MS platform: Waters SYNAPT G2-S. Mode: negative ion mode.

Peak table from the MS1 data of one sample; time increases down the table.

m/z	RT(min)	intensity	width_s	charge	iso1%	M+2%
306.921	8.54	2.1e2	28	-	-	-
740.833	8.54	1.8e2	36	-	-	-
271.228	8.60	8.2e2	25	-	-	-
251.132	8.60	7.5e2	28	-	-	-
174.864	8.60	3.2e2	31	-	-	-
349.205	8.60	2.9e2	33	-	-	-
367.217	8.60	2.3e2	25	-	-	-
250.840	8.60	2.0e2	56	-	-	-
150.916	8.66	4.6e2	88	-	-	-
371.243	8.79	6.9e2	16	-	-	-
148.919	8.79	2.2e2	59	-	-	-
231.932	8.79	2.2e2	104	-	-	-
333.135	8.79	1.6e2	36	-	-	-
279.163	8.87	3.0e2	92	-	-	-
464.876	8.87	2.9e2	36	-	-	-
260.916	8.87	2.7e2	104	-	-	-
818.782	8.87	2.3e2	76	-	-	-
365.230	8.87	1.7e2	36	-	-	-
328.903	8.93	5.7e2	88	-	-	-
311.168	9.01	1.0e3	93	-	-	-
309.175	9.01	7.1e2	45	-	-	-
250.146	9.01	6.7e2	16	-	-	-
264.161	9.06	8.0e2	12	-	-	-
412.862	9.06	2.1e2	40	-	-	-
396.891	9.12	5.8e2	84	-	-	-
309.149	9.20	7.2e2	20	-	-	-
102.949	9.20	3.9e2	144	-	-	-
118.933	9.20	2.9e2	64	-	-	-
398.885	9.20	2.7e2	36	-	-	-
407.187	9.26	6.9e2	35	-	-	-
212.003	9.34	3.3e2	73	-	-	-
411.242	9.34	2.7e2	52	-	-	-
808.711	9.34	2.3e2	20	-	-	-
421.225	9.34	2.2e2	40	-	-	-
192.911	9.34	2.0e2	36	-	-	-
190.928	9.40	8.4e2	61	-	-	-
834.751	9.40	4.4e2	56	-	-	-
353.199	9.40	4.0e2	56	-	-	-
187.942	9.40	3.3e2	76	-	-	-
500.849	9.40	3.1e2	32	-	-	-
